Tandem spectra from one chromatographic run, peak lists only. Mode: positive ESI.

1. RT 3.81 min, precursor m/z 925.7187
strong (>30%): 922.008 923.010
medium (5-30%): 129.053 163.908 226.110 231.098 269.057 277.136 294.067 302.212 437.196 441.169 469.217 485.137 585.308 611.295 625.308 675.982 677.966 679.172 733.376 768.419 789.998 790.992 802.873 845.441 879.458 924.005

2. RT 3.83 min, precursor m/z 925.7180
strong (>30%): 922.009 923.015
medium (5-30%): 170.076 264.109 347.150 435.130 518.339 608.280 663.339 673.103 721.336 789.994 843.445 844.300 847.541 891.508 923.993 924.031
weak (<5%): 147.039 224.131 227.927 261.127 437.189 438.198 556.224 629.302 734.383 755.290

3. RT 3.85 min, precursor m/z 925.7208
strong (>30%): 922.011 923.017
medium (5-30%): 189.110 373.109 567.274 584.706 735.379 767.420 891.495 924.013
weak (<5%): 105.073 152.953 216.878 355.192 565.966 579.238 609.288 610.284 626.794 640.346 664.167 674.891 682.105 733.425 777.043 798.577 855.868 923.552

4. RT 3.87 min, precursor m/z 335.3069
strong (>30%): 333.203
medium (5-30%): 107.088 111.079 153.096 157.098 174.098 187.134 189.168 193.121 219.137 226.152 228.248 237.177 238.180 243.175 245.118 247.143 249.080 249.153 252.088 257.973 259.131 277.006 290.119 296.189 297.125 320.254 333.159

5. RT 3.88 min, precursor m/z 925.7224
strong (>30%): 922.007 923.013
medium (5-30%): 109.030 301.093 319.149 326.956 337.143 340.909 392.264 429.195 500.168 521.274 585.269 609.277 678.083 733.376 749.456 789.981
weak (<5%): 60.890 201.042 217.156 261.082 288.123 301.148 335.141 351.221 664.344 722.341

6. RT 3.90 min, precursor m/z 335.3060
strong (>30%): 320.258 333.205
medium (5-30%): 98.974 116.908 119.082 121.055 123.100 149.063 163.145 187.009 211.100 214.126 215.073 221.114 231.101 232.922 251.163 254.977 268.126 273.010 291.140 292.928 305.176 315.212 317.218 319.919 325.145 333.162

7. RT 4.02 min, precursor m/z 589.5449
strong (>30%): 116.984 182.058 248.089 249.146 271.228 293.225 311.114 325.238 337.140 361.009 386.195 387.111 403.232 423.214 430.924 432.863 448.277 504.673 518.321 522.287 525.124 534.163 547.341 556.853 577.235 578.268 584.211 586.792

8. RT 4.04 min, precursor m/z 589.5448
strong (>30%): 137.128 151.035 181.119 197.086 229.077 245.118 247.178 250.177 310.237 333.184 341.178 359.057 414.492 427.268 433.820 438.344 450.850 463.219 487.225 508.277 514.121 520.125 522.351 538.083 538.185 557.233 569.208 587.274

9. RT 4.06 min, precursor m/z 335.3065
strong (>30%): 268.120 269.123 284.130 291.141
medium (5-30%): 117.072 197.981 201.171 210.094 215.088 217.083 224.094 226.110 231.100 238.110 239.097 244.100 245.104 254.098 260.118 275.127 282.109 284.188 290.115 292.139 297.126 306.124 320.124 333.242

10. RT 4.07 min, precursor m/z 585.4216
strong (>30%): 133.101 243.134 251.186 258.123 276.057 335.713 353.230 361.013 363.687 397.241 399.691 415.708 442.252 455.322 455.739 468.303 473.199 473.813 494.237 515.213 516.027 522.174 536.239 537.262 543.794 547.344 555.220 573.708

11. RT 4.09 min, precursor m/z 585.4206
strong (>30%): 107.047 181.106 218.949 259.080 261.214 287.074 325.142 352.184 363.145 369.145 390.171 418.883 419.233 424.132 435.313 439.228 443.249 447.174 453.215 453.668 468.045 470.506 483.114 527.580 563.092 564.897 567.300 583.226

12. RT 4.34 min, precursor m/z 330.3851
strong (>30%): 140.143 148.988 149.059 161.123 191.176 201.101 221.112 227.026 233.156 241.035 253.274 265.255 275.043 282.279 288.113 289.899 294.292 295.040 300.285 312.291 313.294 315.191

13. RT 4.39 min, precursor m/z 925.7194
strong (>30%): 922.013 923.013
medium (5-30%): 170.102 185.134 195.092 199.137 273.152 315.103 335.192 377.170 385.180 398.897 425.161 439.182 499.875 605.823 609.295 621.288 635.327 661.376 677.988 693.376 753.198 784.120 789.980 867.035 921.452 924.023

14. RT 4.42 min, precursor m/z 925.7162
strong (>30%): 922.009
medium (5-30%): 662.719 921.887 923.015
weak (<5%): 190.056 201.033 241.138 287.185 295.081 351.095 362.948 487.151 525.188 536.258 549.258 565.981 647.744 649.326 650.314 661.338 677.987 679.336 767.479 791.011 855.514 857.459 909.376 924.018

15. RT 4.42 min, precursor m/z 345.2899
strong (>30%): 268.121
medium (5-30%): 152.963 202.100 204.120 207.084 217.106 218.112 224.093 225.082 228.056 230.094 231.104 245.099 253.110 255.137 264.116 269.128 275.109 277.120 282.106 290.114 300.150 307.149 343.128

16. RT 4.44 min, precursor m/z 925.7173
strong (>30%): 922.011 923.008
medium (5-30%): 175.108 199.027 226.945 331.197 375.152 434.210 483.209 514.198 550.276 779.425 828.638 833.175 873.797 924.018
weak (<5%): 124.997 181.125 323.164 363.198 513.319 585.925 606.709 677.354 677.958 763.441 867.081 873.456

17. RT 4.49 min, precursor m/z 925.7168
strong (>30%): 922.011 923.014
medium (5-30%): 140.067 149.132 181.122 243.091 257.082 399.135 455.187 459.203 463.200 523.967 548.956 579.254 609.280 633.623 635.557 649.345 677.977 730.368 735.372 749.467 751.391 789.989 883.658 884.972 922.231 924.007

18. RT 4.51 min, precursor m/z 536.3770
strong (>30%): 155.045 158.989 183.996 201.166 221.109 235.135 249.847 292.118 318.020 321.053 321.147 331.378 344.981 349.177 356.142 421.738 437.142 447.153 452.351 459.535 474.195 491.147 492.602 499.586 509.714 511.022 519.517 528.503

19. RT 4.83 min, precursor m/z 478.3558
strong (>30%): 163.097 183.069 214.931 267.096 272.117 326.190 333.137 335.006 346.150 351.126 353.290 364.690 370.174 372.156 387.165 392.154 403.847 405.154 410.161 416.163 419.127 427.163 428.170 429.137 434.085 438.786 447.268 476.344

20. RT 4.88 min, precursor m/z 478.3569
strong (>30%): 132.052 140.070 147.112 177.030 181.050 182.950 227.171 250.058 250.179 283.873 339.218 343.180 347.169 369.146 389.150 392.891 401.141 405.168 406.699 418.350 427.519 428.182 432.197 435.131 436.821 444.506 446.028 453.707

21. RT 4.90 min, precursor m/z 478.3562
strong (>30%): 149.056 209.070 215.103 266.154 267.096 301.103 310.087 315.061 333.174 343.180 345.107 348.850 352.143 357.837 365.918 369.139 370.141 371.128 389.189 406.153 409.147 411.170 416.212 423.174 447.974 458.010 471.180 476.264

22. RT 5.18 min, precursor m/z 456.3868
strong (>30%): 104.040 123.045 124.082 154.058 161.126 173.097 189.047 252.098 269.106 290.906 296.152 299.152 301.127 332.161 368.163 370.179 372.190 375.691 380.686 388.321 400.260 401.200 408.225 418.020 423.243 425.710 437.470 454.279

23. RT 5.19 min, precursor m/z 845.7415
strong (>30%): 125.099 181.055 233.153 243.088 251.135 261.146 285.074 301.096 345.203 371.167 374.104 393.163 408.104 411.250 415.173 443.169 444.544 506.104 661.319 665.372 689.425 692.322 712.115 765.781 801.404 803.171 829.422 833.972

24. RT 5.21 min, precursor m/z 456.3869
strong (>30%): 110.075 124.839 133.087 134.101 155.067 155.099 212.061 242.077 246.075 251.092 263.150 277.221 304.128 314.139 327.146 336.844 342.244 351.143 361.679 389.714 390.913 397.181 403.120 444.762 445.278 448.230 449.229 453.252

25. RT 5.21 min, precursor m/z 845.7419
strong (>30%): 136.060 172.010 197.114 201.048 221.097 233.110 241.137 315.159 343.124 386.191 437.199 441.232 493.238 507.242 535.239 538.185 543.177 581.219 581.294 585.727 604.266 621.287 690.378 705.333 739.386 757.654 805.315 813.444

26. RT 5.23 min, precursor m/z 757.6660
strong (>30%): 99.079 122.157 163.155 217.095 220.933 226.944 274.189 295.207 312.199 323.232 333.173 338.306 415.311 442.311 528.243 530.990 538.019 543.348 547.186 597.384 631.385 651.389 674.441 680.095 709.404 716.917 737.423 754.415

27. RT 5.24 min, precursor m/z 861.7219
strong (>30%): 247.127 279.083 285.144 301.092 315.202 341.181 357.146 368.174 378.140 425.174 429.162 441.202 445.203 497.200 516.230 551.238 551.275 581.256 582.313 619.267 637.316 647.333 675.335 705.333 730.475 776.470 786.419 859.489

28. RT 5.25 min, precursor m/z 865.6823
strong (>30%): 581.258 863.440
medium (5-30%): 185.040 303.133 357.152 369.182 371.168 395.130 466.217 539.237 557.255 569.267 577.256 581.323 582.253 597.287 609.290 618.295 634.363 637.315 649.344 707.360 709.356 802.511 820.413 830.441 831.450 832.427

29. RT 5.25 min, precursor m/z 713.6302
strong (>30%): 109.065 227.035 231.079 373.161 390.304 398.260 399.182 430.898 438.231 457.200 475.777 485.842 498.767 509.872 511.296 526.533 549.426 555.379 573.292 574.846 589.348 656.854 665.243 667.344 697.872 699.255 710.282 710.353

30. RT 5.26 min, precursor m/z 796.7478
strong (>30%): 109.887 131.089 138.028 233.186 256.071 256.110 259.204 269.226 279.033 299.203 373.108 407.232 412.784 422.833 436.338 470.057 470.212 487.268 507.192 656.181 664.181 689.728 693.705 705.060 754.513 767.372 788.348 793.484

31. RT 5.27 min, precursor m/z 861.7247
strong (>30%): 189.127 207.138 229.157 232.182 343.113 413.144 413.179 427.148 437.224 445.169 481.192 523.264 537.236 569.264 579.227 581.257 619.275 621.292 633.298 649.329 661.330 707.374 708.349 746.886 831.426 845.424 847.436 859.487

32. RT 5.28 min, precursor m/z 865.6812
strong (>30%): 241.128 397.142 413.182 423.205 429.169 441.202 453.205 469.199 521.232 533.265 581.251 619.281 621.288 708.367 745.357 802.494 820.412 863.434
medium (5-30%): 167.105 217.041 386.183 455.193 499.214 592.279 659.307 663.294 790.628 861.449

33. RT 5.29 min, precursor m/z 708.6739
strong (>30%): 298.188 397.252 705.474 706.478
medium (5-30%): 132.052 133.085 175.126 177.106 226.951 348.221 357.151 357.261 358.344 385.054 418.128 427.094 435.823 475.355 482.155 493.113 499.602 510.364 579.200 626.877 655.395 661.778 676.751 691.471

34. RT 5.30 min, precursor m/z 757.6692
strong (>30%): 166.096 200.103 215.041 227.122 243.097 248.145 257.132 271.172 273.161 327.243 337.907 353.244 373.176 389.239 407.176 409.174 426.112 437.286 452.282 503.323 516.224 593.402 605.238 675.329 694.029 710.108 711.116 753.523

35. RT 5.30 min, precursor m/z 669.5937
strong (>30%): 127.065 138.087 170.089 200.094 262.108 276.099 444.652 466.182 495.316 499.243 518.261 522.136 531.269 536.205 539.267 540.236 567.239 574.178 582.242 583.241 605.894 622.819 634.031 649.308 649.470 652.251 667.261 669.602

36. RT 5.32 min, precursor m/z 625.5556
strong (>30%): 127.114 155.060 161.136 215.095 243.115 277.181 281.084 288.928 289.106 305.204 310.917 325.119 360.268 372.819 375.198 381.233 393.087 412.056 436.275 484.912 502.078 542.457 547.228 547.417 553.299 556.124 563.178 580.810

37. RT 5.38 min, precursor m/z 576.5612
strong (>30%): 121.064 133.087 142.064 188.068 229.148 277.214 447.257 451.239 520.266 559.379
medium (5-30%): 98.033 135.087 221.136 230.113 243.119 261.111 265.119 275.237 279.189 313.280 320.184 332.153 336.132 347.167 381.155 412.910 418.789 573.348

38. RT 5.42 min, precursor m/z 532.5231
strong (>30%): 121.062 233.191 403.233 515.357 516.360
medium (5-30%): 144.094 147.081 157.061 177.123 200.129 218.090 261.150 279.185 292.200 293.181 298.165 307.852 309.124 319.238 320.117 321.243 427.227 451.146 453.143 465.243 490.194 493.503 503.757

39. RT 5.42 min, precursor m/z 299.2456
strong (>30%): 86.031 147.110 153.094 161.996 163.145 183.077 186.920 207.058 220.937 233.080 247.175 251.079 257.098 257.247 268.121 278.094 279.156 279.193 281.311 293.211

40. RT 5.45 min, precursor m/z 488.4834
strong (>30%): 133.080 359.203 381.191 460.199 471.331 472.334
medium (5-30%): 132.086 141.053 147.090 162.130 163.107 190.083 221.135 233.193 251.152 253.148 254.139 259.128 265.090 278.229 292.717 308.163 321.129 332.106 383.167 414.962 422.219 468.277

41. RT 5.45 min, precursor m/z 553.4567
strong (>30%): 165.855 186.890 205.125 221.118 233.073 251.151 277.096 288.971 313.174 358.157 367.148 382.190 392.844 393.885 427.836 437.258 438.232 442.085 445.287 465.165 468.234 478.824 487.093 489.278 492.297 500.280 509.303 520.243

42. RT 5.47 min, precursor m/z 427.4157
strong (>30%): 315.181
medium (5-30%): 121.067 133.084 134.104 165.091 177.112 183.010 195.100 209.118 221.136 224.059 233.189 239.093 253.146 271.150 275.191 277.215 278.238 296.261 300.937 316.176 322.239 324.177 348.160 392.154 417.211 421.207 424.722

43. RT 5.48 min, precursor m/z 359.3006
strong (>30%): 95.086 95.952 100.076 133.099 222.911 226.122 251.082 264.265 267.122 270.132 282.276 294.924 301.960 302.884 315.177 326.172 337.959 341.310 345.029 357.148 357.200

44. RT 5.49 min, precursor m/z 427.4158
strong (>30%): 315.180 316.183
medium (5-30%): 121.065 133.085 165.091 177.110 209.117 221.141 227.129 233.187 277.212 317.181 321.237 413.225
weak (<5%): 206.029 222.145 248.080 278.219 283.116 306.680 315.089 316.149 334.191 338.156 357.002 375.169 392.106 400.261

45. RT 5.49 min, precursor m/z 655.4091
strong (>30%): 332.897 509.224 519.198 533.226 534.228 539.230 540.235 551.218 552.224 553.210 568.225 569.234
medium (5-30%): 250.179 255.140 339.105 457.814 463.236 493.141 510.181 511.202 518.189 520.180 525.205 552.261 580.198 595.210 597.248 621.119

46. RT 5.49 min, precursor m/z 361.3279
strong (>30%): 124.005 134.969 140.065 182.028 198.974 208.076 218.966 226.952 249.106 258.855 275.204 296.162 301.186 309.128 313.290 315.145 317.197 323.039 337.169 341.284 359.118 359.208

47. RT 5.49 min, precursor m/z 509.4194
strong (>30%): 77.911 136.044 162.072 185.050 219.140 229.103 290.746 294.237 301.068 334.031 335.155 351.185 380.702 388.431 402.078 402.740 421.234 424.177 428.111 440.233 442.913 443.953 446.211 447.224 465.237 465.354 472.260 494.250

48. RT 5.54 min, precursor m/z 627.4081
strong (>30%): 625.388
medium (5-30%): 130.059 173.133 183.128 206.097 243.122 276.202 304.947 314.132 323.235 421.227 437.228 477.220 478.258 492.243 517.265 518.601 521.255 541.226 549.214 550.207 552.226 560.196 567.221 592.169 609.220 611.831 624.374

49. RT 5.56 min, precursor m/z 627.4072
strong (>30%): 625.390
medium (5-30%): 174.119 181.109 243.293 285.142 390.198 411.012 436.189 456.185 492.187 494.195 517.184 518.192 520.198 521.260 522.231 525.245 549.213 550.212 551.233 557.224 559.222 568.229 595.211 609.241 610.232 624.289 624.432

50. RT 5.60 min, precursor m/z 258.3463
strong (>30%): 111.117 121.101 131.080 133.096 135.117 152.123 156.144 165.158 170.016 171.118 175.153 178.994 179.197 186.977 187.148 189.161 190.165 199.105 203.101 206.089 208.010 214.065 216.998 219.110 229.036 253.233 256.110 256.259

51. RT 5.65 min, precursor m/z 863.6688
strong (>30%): 315.106 369.155 540.223 861.498
medium (5-30%): 147.082 201.038 229.087 243.081 361.193 379.130 431.207 537.228 551.273 555.245 567.259 579.240 581.581 633.364 664.361 673.305 674.333 691.409 701.361 705.373 719.349 775.432 815.455 844.505

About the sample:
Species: Cyanobacteria
MS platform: maXis
Preparation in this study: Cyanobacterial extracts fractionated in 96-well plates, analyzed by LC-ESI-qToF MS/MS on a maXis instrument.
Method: LC-ESI-qToF MS/MS, maXis
Data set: Cyanobacteria
Repository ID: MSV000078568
